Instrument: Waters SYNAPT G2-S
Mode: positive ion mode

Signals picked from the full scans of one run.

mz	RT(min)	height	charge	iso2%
248.902	0.51	3.9e2	-	-
334.822	0.51	2.9e2	-	-
171.150	0.63	1.8e3	-	-
156.042	0.77	2.5e3	-	-
236.992	0.77	2.0e3	-	-
102.092	0.77	1.5e3	-	-
127.039	0.77	1.4e3	-	-
127.033	0.85	3.1e3	-	-
195.004	0.85	1.7e3	-	-
344.031	0.85	1.7e3	-	-
135.030	0.91	1.9e3	-	-
134.080	0.91	1.9e3	-	-
379.120	0.91	9.6e2	-	-
191.039	0.99	2.8e3	-	-
396.034	0.99	1.7e3	-	-
197.961	0.99	1.3e3	-	-
131.931	0.99	1.2e3	-	-
158.998	0.99	1.1e3	-	-
199.977	0.99	7.0e2	-	-
139.955	0.99	6.8e2	-	-
163.969	0.99	6.6e2	-	-
186.968	0.99	6.6e2	-	-
182.034	0.99	4.4e2	-	-
161.961	1.05	2.9e3	-	-
355.072	1.05	2.8e3	-	-
113.940	1.05	2.6e3	-	-
154.966	1.05	2.5e3	-	-
201.007	1.05	2.2e3	-	-
191.973	1.05	2.2e3	-	-
174.992	1.05	2.0e3	-	-
100.991	1.05	1.7e3	-	-
173.961	1.05	1.7e3	-	-
154.025	1.05	1.7e3	-	-
275.568	1.05	1.5e3	-	-
157.966	1.05	1.4e3	-	-
295.066	1.05	1.3e3	-	-
196.945	1.05	1.2e3	-	-
409.084	1.05	1.1e3	-	-
203.972	1.05	1.0e3	-	-
189.008	1.05	9.6e2	-	-
167.974	1.05	9.0e2	-	-
187.976	1.05	7.8e2	-	-
269.566	1.05	6.5e2	-	-
169.966	1.05	6.4e2	-	-
117.960	1.05	6.1e2	-	-
114.948	1.05	6.1e2	-	-
155.974	1.05	6.0e2	-	-
179.941	1.05	5.3e2	-	-
220.967	1.05	4.9e2	-	-
127.956	1.05	4.8e2	-	-
174.969	1.05	4.6e2	-	-
239.970	1.05	4.2e2	-	-
284.081	1.05	4.0e2	-	-
141.971	1.05	3.7e2	-	-
211.918	1.05	2.6e2	-	-
484.115	1.11	2.4e3	-	-
115.965	1.11	2.1e3	-	-
207.968	1.11	1.9e3	-	-
298.571	1.11	1.2e3	-	-
281.020	1.11	1.1e3	-	-
190.988	1.11	1.0e3	-	-
226.044	1.11	7.9e2	-	-
241.001	1.11	6.9e2	-	-
155.030	1.11	6.4e2	-	-
245.984	1.11	4.9e2	-	-
184.979	1.11	4.8e2	-	-
211.976	1.11	3.3e2	-	-
209.982	1.11	3.2e2	-	-
150.982	1.18	2.9e3	-	-
358.010	1.18	2.8e3	-	-
388.020	1.18	2.7e3	-	-
225.967	1.18	2.6e3	-	-
238.975	1.18	2.5e3	-	-
315.999	1.18	2.3e3	-	-
135.003	1.18	1.1e3	-	-
232.047	1.18	1.0e3	-	-
240.109	1.18	8.6e2	-	-
239.982	1.18	8.2e2	-	-
211.002	1.18	7.2e2	-	-
123.312	1.18	6.2e2	-	-
298.994	1.18	6.1e2	-	-
207.980	1.18	3.5e2	-	-
193.931	1.24	9.4e2	-	-
283.025	1.24	7.7e2	-	-
211.943	1.24	6.9e2	-	-
239.937	1.24	4.9e2	-	-
176.066	1.32	3.2e3	-	-
132.102	1.32	2.9e3	-	-
156.981	1.32	1.7e3	-	-
401.048	1.32	9.8e2	-	-
192.947	1.32	8.2e2	-	-
138.971	1.32	6.0e2	-	-
329.024	1.32	4.8e2	-	-
291.104	1.38	1.7e3	-	-
175.978	1.38	6.4e2	-	-
276.144	1.46	2.1e3	-	-
455.088	1.46	1.4e3	-	-
113.977	1.46	2.7e2	-	-
175.048	1.52	3.0e3	-	-
136.040	1.52	2.8e3	-	-
382.019	1.52	2.8e3	-	-
321.999	1.52	2.7e3	-	-
120.020	1.52	2.5e3	-	-
311.031	1.52	2.5e3	-	-
353.041	1.52	2.1e3	-	-
208.976	1.52	2.0e3	-	-
368.005	1.52	1.7e3	-	-
221.984	1.52	1.5e3	-	-
154.050	1.52	1.4e3	-	-
122.024	1.52	1.3e3	-	-
267.989	1.52	1.3e3	-	-
135.031	1.52	1.3e3	-	-
235.015	1.52	1.2e3	-	-
253.973	1.52	1.2e3	-	-
327.004	1.52	1.2e3	-	-
137.313	1.52	1.1e3	-	-
236.970	1.52	9.6e2	-	-
426.047	1.52	9.2e2	-	-
651.105	1.52	8.5e2	-	-
261.978	1.52	7.3e2	-	-
265.023	1.52	7.3e2	-	-
190.966	1.52	6.0e2	-	-
411.081	1.52	5.6e2	-	-
280.996	1.52	4.5e2	-	-
144.045	1.52	4.4e2	-	-
255.876	1.52	1.7e2	-	-
192.980	1.58	1.4e3	-	-
193.004	1.58	1.1e3	-	-
159.067	1.58	3.5e2	-	-
205.002	1.58	3.4e2	-	-
101.965	1.58	2.6e2	-	-
453.121	1.66	2.6e3	-	-
150.913	1.66	5.4e2	-	-
193.916	1.66	5.0e2	-	-
274.918	1.66	2.3e2	-	-
151.923	1.71	3.0e3	-	-
236.938	1.71	1.3e3	-	-
115.054	1.71	9.1e2	-	-
355.075	1.71	5.9e2	-	-
133.912	1.71	4.5e2	-	-
144.065	1.71	4.1e2	-	-
307.860	1.71	3.4e2	-	-
262.858	1.71	3.1e2	-	-
218.867	1.71	2.9e2	-	-
170.060	1.79	2.9e3	-	-
194.118	1.79	1.8e3	-	-
159.092	1.79	1.5e3	-	-
266.916	1.79	5.1e2	-	-
250.954	1.79	3.7e2	-	-
279.864	1.79	3.5e2	-	-
141.959	1.85	1.7e3	-	-
267.134	1.85	9.5e2	-	-
179.917	1.85	9.0e2	-	-
197.916	1.85	4.0e2	-	-
193.131	1.85	3.5e2	-	-
186.106	1.99	2.1e3	-	-
230.096	1.99	1.4e3	-	-
202.108	2.05	3.2e3	-	-
326.207	2.05	2.0e3	-	-
312.153	2.05	1.9e3	-	-
136.931	2.05	1.7e3	-	-
601.332	2.05	1.4e3	-	-
187.108	2.05	1.2e3	-	-
213.123	2.05	1.2e3	-	-
211.145	2.05	9.7e2	-	-
259.115	2.05	8.6e2	-	-
133.062	2.05	7.7e2	-	-
179.049	2.05	5.5e2	-	-
160.076	2.13	3.3e3	-	-
117.071	2.13	2.4e3	-	-
157.084	2.13	2.1e3	-	-
231.120	2.13	1.9e3	-	-
215.088	2.13	7.1e2	-	-
216.123	2.13	6.5e2	-	-
303.195	2.13	4.6e2	-	-
161.097	2.13	3.7e2	-	-
383.228	2.19	1.8e3	-	-
239.149	2.19	1.2e3	-	-
225.109	2.19	9.4e2	-	-
302.196	2.19	9.2e2	-	-
250.154	2.19	8.4e2	-	-
143.095	2.19	8.0e2	-	-
171.114	2.19	4.6e2	-	-
169.097	2.19	4.0e2	-	-
221.139	2.27	2.5e3	-	-
187.096	2.27	2.1e3	-	-
114.092	2.27	9.7e2	-	-
136.076	2.27	8.3e2	-	-
123.117	2.27	7.0e2	-	-
377.183	2.27	4.6e2	-	-
245.134	2.33	1.6e3	-	-
307.078	2.33	1.1e3	-	-
360.190	2.33	1.0e3	-	-
144.102	2.41	1.5e3	-	-
223.093	2.41	1.1e3	-	-
182.080	2.41	1.0e3	-	-
116.974	2.41	4.5e2	-	-
137.964	2.41	4.1e2	-	-
171.100	2.52	1.8e3	-	-
333.152	2.52	1.0e3	-	-
170.097	2.60	2.5e3	-	-
265.164	2.60	8.1e2	-	-
140.988	2.60	3.6e2	-	-
279.169	2.66	3.1e3	-	-
342.238	2.66	1.5e3	-	-
391.193	2.66	1.2e3	-	-
379.210	2.66	6.0e2	-	-
585.306	2.66	5.7e2	-	-
385.272	2.66	5.4e2	-	-
457.243	2.66	4.7e2	-	-
140.996	2.66	4.4e2	-	-
399.203	2.66	3.9e2	-	-
241.887	2.66	3.2e2	-	-
173.930	2.74	5.3e2	-	-
307.860	2.74	3.4e2	-	-
149.907	2.80	1.0e3	-	-
269.908	2.80	7.1e2	-	-
220.112	2.80	4.7e2	-	-
405.225	2.80	3.6e2	-	-
143.981	2.80	2.6e2	-	-
287.919	2.80	2.6e2	-	-
185.115	2.80	2.1e2	-	-
150.915	2.88	7.9e2	-	-
465.173	2.88	6.3e2	-	-
199.180	2.88	5.8e2	-	-
197.908	2.88	3.5e2	-	-
782.569	2.94	6.2e2	-	-
193.131	2.94	3.9e2	-	-
262.859	2.94	3.4e2	-	-
185.887	2.94	2.4e2	-	-
416.228	3.00	1.4e3	-	-
190.125	3.00	1.2e3	-	-
209.941	3.00	7.6e2	-	-
202.108	3.00	6.6e2	-	-
197.916	3.00	5.0e2	-	-
237.936	3.00	4.9e2	-	-
439.285	3.00	4.7e2	-	-
273.890	3.00	3.1e2	-	-
181.988	3.00	2.2e2	-	-
140.107	3.08	2.9e3	-	-
207.099	3.08	2.0e3	-	-
143.094	3.08	6.6e2	-	-
361.200	3.08	6.3e2	-	-
138.990	3.08	6.2e2	-	-
166.959	3.08	6.2e2	-	-
101.964	3.08	3.9e2	-	-
253.105	3.08	3.2e2	-	-
288.921	3.08	2.6e2	-	-
144.982	3.08	2.4e2	-	-
427.598	3.14	8.4e2	-	-
519.291	3.14	5.6e2	-	-
128.986	3.14	5.1e2	-	-
145.101	3.14	2.8e2	-	-
234.862	3.14	2.2e2	-	-
133.075	3.14	2.2e2	-	-
229.157	3.22	7.1e2	-	-
187.126	3.22	5.8e2	-	-
393.205	3.22	5.3e2	-	-
299.199	3.22	4.8e2	-	-
266.914	3.22	4.5e2	-	-
168.917	3.22	2.8e2	-	-
225.911	3.22	2.1e2	-	-
346.223	3.27	3.1e3	-	-
120.081	3.27	2.7e3	-	-
347.203	3.27	7.2e2	-	-
221.075	3.27	7.0e2	-	-
543.292	3.27	4.5e2	-	-
169.933	3.27	2.7e2	-	-
221.163	3.27	2.6e2	-	-
216.124	3.35	1.6e3	-	-
114.964	3.35	4.8e2	-	-
219.898	3.35	3.3e2	-	-
391.172	3.35	3.0e2	-	-
427.258	3.35	2.7e2	-	-
144.992	3.35	2.4e2	-	-
271.152	3.41	7.2e2	-	-
376.222	3.41	6.9e2	-	-
288.861	3.41	2.7e2	-	-
127.979	3.41	2.7e2	-	-
659.369	3.47	3.3e3	-	-
348.161	3.47	2.6e3	-	-
197.909	3.47	6.9e2	-	-
481.253	3.47	6.0e2	-	-
307.861	3.47	4.9e2	-	-
279.866	3.47	4.5e2	-	-
128.971	3.47	2.2e2	-	-
194.940	3.47	2.1e2	-	-
199.943	3.55	2.9e2	-	-
219.928	3.61	4.9e2	-	-
392.202	3.61	4.3e2	-	-
149.024	3.61	2.5e2	-	-
269.917	3.69	6.8e2	-	-
124.956	3.69	6.6e2	-	-
243.119	3.69	6.5e2	-	-
291.858	3.69	5.8e2	-	-
138.992	3.69	5.8e2	-	-
116.975	3.69	5.3e2	-	-
215.890	3.69	4.4e2	-	-
441.298	3.69	4.2e2	-	-
271.114	3.69	3.7e2	-	-
177.901	3.69	3.7e2	-	-
567.297	3.69	3.2e2	-	-
229.141	3.74	2.3e3	1	-
290.858	3.74	1.5e3	-	-
172.977	3.74	9.1e2	-	-
782.575	3.74	6.5e2	-	-
121.101	3.74	4.8e2	-	-
514.287	3.74	2.8e2	-	-
130.009	3.74	2.7e2	-	-
228.890	3.74	2.5e2	-	-
121.957	3.74	1.9e2	-	-
569.313	3.82	2.1e3	-	-
481.262	3.82	1.6e3	-	-
166.090	3.82	1.2e3	-	-
210.115	3.82	9.2e2	-	-
462.266	3.82	4.6e2	-	-
287.918	3.82	4.0e2	-	-
217.859	3.82	3.9e2	-	-
216.932	3.82	3.4e2	-	-
210.940	3.82	3.2e2	-	-
145.930	3.82	3.1e2	-	-
402.809	3.82	2.9e2	-	-
159.962	3.82	2.7e2	-	-
230.891	3.82	2.3e2	-	-
133.912	3.88	5.1e2	-	-
193.930	3.88	4.1e2	-	-
210.931	3.88	3.2e2	-	-
161.098	3.88	2.8e2	-	-
165.922	3.88	2.7e2	-	-
207.984	3.88	2.4e2	-	-
188.938	3.94	7.0e2	-	-
246.894	3.94	6.3e2	-	-
279.864	3.94	5.4e2	-	-
138.973	3.94	3.7e2	-	-
273.857	3.94	2.4e2	-	-
168.927	3.94	2.3e2	-	-
252.896	3.94	2.1e2	-	-
287.913	3.94	2.0e2	-	-
115.939	3.94	1.9e2	-	-
193.917	4.02	6.9e2	-	-
357.841	4.02	4.8e2	-	-
385.839	4.02	4.7e2	-	-
414.214	4.02	4.3e2	-	-
243.886	4.02	4.2e2	-	-
108.962	4.02	4.0e2	-	-
144.992	4.02	2.6e2	-	-
435.254	4.02	2.5e2	-	-
385.274	4.02	1.9e2	-	-
375.850	4.02	1.9e2	-	-
554.274	4.08	6.9e2	-	-
512.266	4.08	4.8e2	-	-
790.532	4.08	2.8e2	-	-
100.932	4.08	2.6e2	-	-
317.853	4.08	2.5e2	-	-
182.962	4.08	2.3e2	-	-
115.964	4.16	2.3e3	-	-
181.933	4.16	1.5e3	-	-
552.259	4.16	7.6e2	-	-
365.102	4.16	5.2e2	-	-
513.281	4.16	4.4e2	-	-
193.132	4.16	4.3e2	-	-
496.272	4.16	4.1e2	-	-
568.223	4.16	3.9e2	-	-
242.892	4.16	3.7e2	-	-
140.962	4.16	3.4e2	-	-
611.324	4.16	3.0e2	-	-
100.510	4.16	2.9e2	-	-
118.066	4.16	2.8e2	-	-
104.009	4.16	2.4e2	-	-
159.117	4.16	2.1e2	-	-
191.941	4.21	3.1e3	-	-
530.275	4.21	1.1e3	-	-
156.890	4.21	9.6e2	-	-
101.940	4.21	5.8e2	-	-
201.887	4.21	5.1e2	-	-
481.263	4.21	5.0e2	-	-
783.580	4.21	3.3e2	-	-
220.934	4.21	2.6e2	-	-
180.103	4.29	1.0e3	-	-
321.129	4.29	8.9e2	-	-
414.267	4.29	7.5e2	-	-
219.930	4.29	4.5e2	-	-
178.123	4.29	2.3e2	-	-
250.900	4.35	2.2e3	-	-
755.367	4.35	1.2e3	-	-
755.115	4.35	1.1e3	2	-
143.960	4.35	4.4e2	-	-
282.222	4.35	3.8e2	-	-
288.920	4.35	3.6e2	-	-
234.943	4.35	3.3e2	-	-
381.077	4.35	3.3e2	-	-
136.932	4.35	3.0e2	-	-
313.881	4.35	1.9e2	-	-
117.960	4.41	8.4e2	-	-
781.479	4.41	5.8e2	-	-
806.564	4.41	5.7e2	-	-
301.075	4.41	5.2e2	-	-
190.953	4.41	2.4e2	-	-
120.082	4.41	2.3e2	-	-
525.268	4.49	9.4e2	-	-
